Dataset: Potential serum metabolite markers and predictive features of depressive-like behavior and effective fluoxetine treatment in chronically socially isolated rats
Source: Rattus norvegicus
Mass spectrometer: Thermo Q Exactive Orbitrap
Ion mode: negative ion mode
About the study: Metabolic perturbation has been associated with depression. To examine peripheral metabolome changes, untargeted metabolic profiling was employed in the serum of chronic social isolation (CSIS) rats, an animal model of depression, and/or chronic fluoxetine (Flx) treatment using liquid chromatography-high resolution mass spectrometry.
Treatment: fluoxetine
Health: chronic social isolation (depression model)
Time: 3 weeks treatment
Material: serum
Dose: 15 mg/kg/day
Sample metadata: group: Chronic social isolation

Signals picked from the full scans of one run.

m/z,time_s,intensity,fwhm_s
198.0236,1330,5.8e4,831
145.0517,1330,4.7e4,16
129.0206,1330,2.7e4,56
115.0050,1330,8.4e3,52
75.0089,1333,3.6e5,49
146.9245,1333,1.6e5,13
121.0056,1333,8.4e3,132
190.9504,1336,4.0e4,23
89.0149,1336,3.9e4,43
260.9160,1336,1.7e4,23
192.9456,1336,1.6e4,33
236.9554,1336,1.2e4,23
150.9173,1336,1.2e4,26
302.9629,1336,1.1e4,30
192.9294,1339,4.0e5,23
90.9341,1339,9.6e4,26
148.9198,1339,7.2e4,26
92.9297,1339,2.8e4,23
196.9225,1339,2.1e4,26
148.9400,1339,1.6e4,30
206.9450,1339,1.5e4,33
258.9370,1339,1.3e4,23
336.8800,1339,1.1e4,46
89.9264,1339,1.0e4,16
326.9244,1339,8.6e3,20
150.9355,1339,8.3e3,26
136.8958,1339,7.6e3,20
102.9345,1343,2.3e4,26
338.8589,1343,1.3e4,43
127.9406,1343,1.3e4,145
234.9760,1343,1.1e4,20
104.9301,1343,9.9e3,20
180.9239,1343,8.5e3,112
187.1348,1343,7.8e3,244
180.0604,1343,7.5e3,72
152.0363,1343,7.2e3,115
89.0471,1346,7.0e4,39
176.8442,1346,1.0e4,102
262.9114,1346,8.7e3,26
138.8613,1349,2.2e4,399
77.0156,1349,1.1e4,30
94.0055,1349,9.3e3,85
128.9343,1353,2.8e5,324
101.0254,1353,2.1e5,20
130.9312,1353,4.8e4,386
162.8950,1353,3.3e4,158
82.9464,1353,2.1e4,484
91.0072,1353,1.4e4,26
160.8430,1356,4.8e5,154
129.0570,1356,4.5e5,13
126.9372,1356,4.1e5,59
132.8691,1356,4.1e5,16
134.8662,1356,2.8e5,597
116.9085,1356,2.3e5,16
118.9054,1356,2.2e5,89
131.0725,1356,1.2e5,89
120.9025,1356,7.8e4,142
89.0129,1356,2.0e4,59
163.8407,1356,1.5e4,43
164.8919,1356,1.4e4,168
136.0527,1356,9.8e3,30
238.9319,1356,8.6e3,23
162.8437,1356,8.1e3,33
163.8738,1356,7.2e3,46
185.8461,1359,3.1e4,99
126.9394,1359,8.2e3,43
132.8693,1362,4.0e5,26
91.0294,1362,2.4e5,16
193.9273,1362,1.7e4,20
128.0543,1362,1.1e4,72
129.0571,1366,4.2e5,10
214.8976,1366,9.0e4,72
216.8945,1366,6.8e4,66
89.0155,1366,5.0e4,43
158.8477,1366,3.3e4,214
326.9032,1366,1.9e4,49
268.9520,1366,1.3e4,72
149.9379,1366,1.1e4,20
89.0058,1366,8.1e3,26
212.8818,1366,7.6e3,49
233.9304,1366,7.6e3,184
190.8592,1366,7.3e3,40
180.9183,1369,1.0e5,53
191.8559,1369,2.2e4,76
320.8861,1369,2.0e4,46
470.8538,1369,1.9e4,36
130.8763,1369,1.7e4,30
224.9263,1369,1.6e4,36
103.9531,1369,1.3e4,79
376.8122,1369,1.1e4,23
92.9208,1369,1.0e4,16
239.9007,1369,9.5e3,40
252.8086,1369,8.9e3,26
472.8332,1369,7.9e3,46
154.0633,1369,7.9e3,92
91.0292,1372,2.4e5,26
161.8767,1372,4.2e4,66
160.9553,1372,2.9e4,40
100.9545,1372,2.1e4,33
103.9212,1372,2.0e4,36
123.9031,1372,1.7e4,30
98.9078,1372,1.7e4,49
87.9261,1372,1.5e4,30
104.9291,1372,1.1e4,30
168.8765,1372,1.1e4,53
350.8739,1372,8.4e3,20
394.8904,1372,7.3e3,86
144.9604,1376,1.7e5,43
336.8587,1376,1.4e5,30
197.8904,1376,1.3e5,30
123.9476,1376,8.2e4,30
204.9446,1376,8.1e4,33
89.0468,1376,6.4e4,23
334.8793,1376,6.2e4,33
141.9136,1376,4.2e4,33
136.9109,1376,3.6e4,33
199.8875,1376,3.5e4,30
224.9092,1376,3.1e4,20
205.9398,1376,2.6e4,30
153.9010,1376,2.5e4,30
402.8664,1376,2.5e4,30
334.8636,1376,2.4e4,20
324.8505,1376,2.3e4,23
243.9131,1376,2.2e4,43
129.9608,1376,2.2e4,43
340.8354,1376,2.0e4,30
176.9259,1376,1.9e4,53
125.8744,1376,1.8e4,39
190.9221,1376,1.7e4,23
116.9658,1376,1.6e4,30
404.8459,1376,1.4e4,36
105.9370,1376,1.4e4,40
295.9708,1376,1.1e4,40
127.8714,1376,1.1e4,30
155.8981,1376,1.0e4,30
352.8530,1376,1.0e4,49
186.8983,1376,9.2e3,33
254.8058,1376,8.7e3,59
237.9036,1376,8.5e3,96
332.8841,1376,7.9e3,40
100.9061,1376,7.9e3,16
195.8951,1376,7.4e3,20
129.0570,1379,4.2e5,26
102.9498,1379,3.3e5,33
75.0089,1379,3.3e5,49
178.9212,1379,3.1e5,53
188.9499,1379,2.7e5,43
187.8617,1379,2.0e5,79
188.9339,1379,2.0e5,33
126.8822,1379,1.9e5,43
170.8717,1379,1.4e5,46
189.8588,1379,1.3e5,96
128.8793,1379,1.1e5,40
172.8686,1379,8.7e4,43
144.9443,1379,8.2e4,36
180.9005,1379,7.5e4,33
159.8796,1379,6.6e4,66
241.9163,1379,6.4e4,43
258.9156,1379,6.2e4,46
214.8806,1379,4.9e4,40
191.9294,1379,4.9e4,30
207.9190,1379,4.5e4,30
141.8691,1379,4.3e4,59
232.9756,1379,4.2e4,66
234.9548,1379,3.8e4,40
240.9111,1379,3.0e4,36
147.9402,1379,3.0e4,33
386.8410,1379,2.9e4,33
182.8973,1379,2.6e4,33
143.8662,1379,2.5e4,53
206.9732,1379,2.4e4,132
256.9367,1379,2.3e4,66
186.9546,1379,2.2e4,30
332.8999,1379,2.2e4,33
216.8773,1379,2.0e4,26
193.8777,1379,2.0e4,36
326.8297,1379,1.8e4,26
480.8093,1379,1.8e4,20
302.9419,1379,1.7e4,89
430.8669,1379,1.7e4,23
251.9449,1379,1.6e4,33
278.9807,1379,1.6e4,46
143.9106,1379,1.5e4,26
308.8633,1379,1.5e4,23
106.9448,1379,1.5e4,26
174.8657,1379,1.4e4,33
400.8875,1379,1.4e4,46
268.9348,1379,1.3e4,30
210.8678,1379,1.2e4,59
482.7890,1379,1.2e4,20
142.9651,1379,1.2e4,46
138.9081,1379,1.2e4,36
330.8067,1379,1.1e4,33
408.8226,1379,9.7e3,33
256.9551,1379,9.6e3,30
77.0155,1379,9.5e3,36
321.8718,1379,8.5e3,43
241.8990,1379,8.5e3,30
220.8964,1379,8.4e3,23
287.9811,1379,8.3e3,26
322.8712,1379,7.9e3,30
181.9314,1379,7.6e3,59
202.9494,1379,7.4e3,26
326.8477,1379,7.2e3,23
101.0254,1382,2.0e5,43
71.0139,1382,7.8e4,33
122.8955,1382,2.5e4,36
124.8868,1382,1.5e4,26
185.8664,1382,1.2e4,82
146.9339,1382,1.1e4,23
124.8924,1382,8.3e3,46
195.8747,1382,7.8e3,43
163.9298,1382,7.5e3,23
89.0024,1385,7.0e4,33
178.9786,1389,1.2e4,95
121.9145,1389,9.3e3,72
212.9024,1389,8.4e3,26
161.0272,1392,1.1e4,36
116.9084,1399,2.2e5,46
164.8370,1399,1.4e5,220
89.0341,1399,4.7e4,33
183.8490,1399,4.6e4,53
171.1036,1399,1.9e4,112
346.9680,1399,1.1e4,109
215.0104,1399,7.7e3,36
338.1973,1399,7.5e3,59
91.0293,1402,2.3e5,33
89.0473,1402,7.0e4,36
92.9755,1402,5.5e4,696
89.0155,1402,4.0e4,46
218.8916,1402,1.4e4,27
368.9501,1402,1.2e4,69
332.9790,1402,8.7e3,168
155.0724,1402,8.0e3,96
89.0222,1405,3.2e5,46
142.9542,1405,8.9e3,23
126.9372,1415,4.1e5,69
251.0772,1415,9.9e3,69
118.0605,1415,8.7e3,152
130.9589,1415,7.4e3,53
89.0041,1419,2.3e4,30
166.8341,1419,2.0e4,89
226.0654,1419,8.0e3,92
112.9830,1422,1.2e4,30
77.0156,1422,1.0e4,20
202.0421,1422,8.6e3,106
189.9535,1422,8.5e3,33
129.0570,1425,4.2e5,69
116.9084,1425,2.2e5,79
118.9054,1425,2.2e5,86
86.0002,1425,1.3e5,73
136.8643,1425,1.3e5,597
89.0473,1425,6.9e4,30
300.9626,1425,1.6e4,82
89.0161,1428,4.3e4,30
118.0061,1428,8.6e3,76
316.9476,1428,8.4e3,109
88.9888,1428,8.3e3,16
71.0139,1435,8.4e4,63
145.0518,1435,4.8e4,188
203.9372,1435,2.9e4,205
94.9728,1435,2.2e4,650
77.0156,1435,1.3e4,20
86.0253,1435,8.2e3,17
238.9500,1435,7.9e3,178
161.0465,1438,1.2e5,159
108.0467,1438,1.2e4,168
222.8917,1442,1.3e5,43
190.9113,1442,7.2e4,36
143.0724,1442,2.3e4,594
276.9462,1442,1.9e4,26
222.8732,1442,1.7e4,30
196.9439,1442,1.6e4,36
234.9173,1442,1.5e4,30
203.8687,1442,1.4e4,40
198.8539,1442,1.1e4,43
224.8709,1442,9.6e3,40
176.8441,1442,8.7e3,152
230.8813,1442,7.7e3,20
121.9145,1442,7.5e3,126
91.0293,1445,2.4e5,40
186.9153,1445,1.8e5,36
117.0571,1445,1.1e5,311
178.8659,1445,7.3e4,40
193.8401,1445,7.1e4,43
156.9306,1445,5.1e4,36
192.9078,1445,1.9e4,40
152.9546,1445,1.6e4,33
188.8947,1445,1.3e4,20
278.9430,1445,1.2e4,30
220.8759,1445,1.2e4,36
190.8916,1445,1.1e4,33
154.9513,1445,9.6e3,20
266.9100,1445,7.3e3,26
89.0226,1448,3.4e5,36
224.8887,1448,1.7e5,40
198.9233,1448,1.3e5,33
136.8733,1448,1.0e5,40
154.9339,1448,8.7e4,36
180.8629,1448,8.6e4,40
89.0028,1448,7.1e4,30
199.8502,1448,4.7e4,40
228.8841,1448,3.3e4,43
140.8692,1448,1.7e4,36
114.9400,1448,1.6e4,36
201.8720,1448,1.6e4,33
264.7970,1448,1.1e4,33
164.0363,1448,1.0e4,165
303.2329,1448,8.7e3,89
195.0516,1448,8.6e3,102
75.0091,1451,2.9e5,26
174.8296,1451,1.8e5,56
197.8528,1451,1.1e5,43
195.8558,1451,8.7e4,43
200.9202,1451,7.3e4,36
134.8764,1451,7.2e4,43
176.8270,1451,5.9e4,66
191.8433,1451,5.6e4,46
110.9443,1451,4.0e4,33
146.9624,1451,2.9e4,82
201.8486,1451,2.4e4,30
184.8585,1451,1.7e4,36
232.9202,1451,1.4e4,33
245.8976,1451,1.4e4,43
352.8532,1451,1.4e4,69
262.7995,1451,1.2e4,40
247.8945,1451,1.1e4,40
298.7578,1451,8.1e3,43
195.8376,1455,2.7e4,50
112.9412,1455,2.1e4,33
175.8291,1455,1.6e4,59
180.9246,1455,8.4e3,158
186.9237,1455,7.8e3,159
165.0314,1455,7.4e3,43
101.0254,1458,2.0e5,135
89.0033,1458,7.0e4,13
89.0479,1458,6.4e4,36
89.0342,1458,4.5e4,43
77.0157,1458,1.3e4,46
95.0257,1458,1.3e4,356
207.9317,1458,1.0e4,30
178.8238,1458,7.8e3,43
118.9054,1461,2.2e5,26
173.8320,1461,4.3e4,63
89.0140,1461,3.1e4,26
185.0131,1461,1.3e4,49
103.0411,1465,4.2e5,116
129.0207,1468,2.6e4,185
181.0727,1468,1.1e4,73
176.9259,1468,1.0e4,106
149.0464,1468,7.2e3,60
91.0293,1471,2.4e5,30
86.0002,1471,1.4e5,26
157.8731,1475,8.2e4,385
135.0771,1478,2.4e4,636
75.0090,1481,3.4e5,30
88.9891,1481,8.0e3,30
129.0570,1484,4.3e5,36
126.9372,1484,4.2e5,36
118.9054,1484,2.3e5,106
73.9707,1484,9.1e4,155
71.0139,1484,7.5e4,33
187.8431,1484,9.3e3,56
116.0447,1484,8.5e3,63
68.9958,1484,8.2e3,92
132.8691,1488,4.0e5,36
90.0196,1488,3.5e4,755
185.0826,1488,7.9e3,33
254.8055,1491,8.2e3,33
131.0726,1494,1.4e5,216
189.9323,1494,1.0e5,53
178.8440,1494,8.5e3,96
278.9806,1494,8.3e3,73
89.0342,1498,4.1e4,50
143.9635,1498,1.2e4,20
94.0396,1498,7.7e3,50
145.9428,1501,4.1e4,50
103.9531,1501,7.5e3,23
129.0570,1504,3.9e5,46
126.9373,1504,3.5e5,13
120.9025,1504,6.9e4,76
183.8490,1504,6.5e4,66
102.0289,1504,9.0e3,219
178.8161,1504,8.1e3,56
172.9864,1504,7.6e3,43
233.9579,1508,9.8e3,66
126.9372,1514,3.5e5,43
75.0090,1514,3.3e5,36
86.0002,1514,1.8e5,27
159.8705,1514,2.5e4,135
190.9330,1518,1.1e4,20
152.0363,1518,1.0e4,99
91.0293,1521,2.2e5,60
224.0415,1521,7.2e3,53
89.0473,1524,6.6e4,63
89.0340,1528,4.1e4,30
148.9711,1528,8.1e3,93
83.0255,1531,7.6e4,159
187.0427,1531,6.5e4,149
221.0127,1531,2.2e4,80
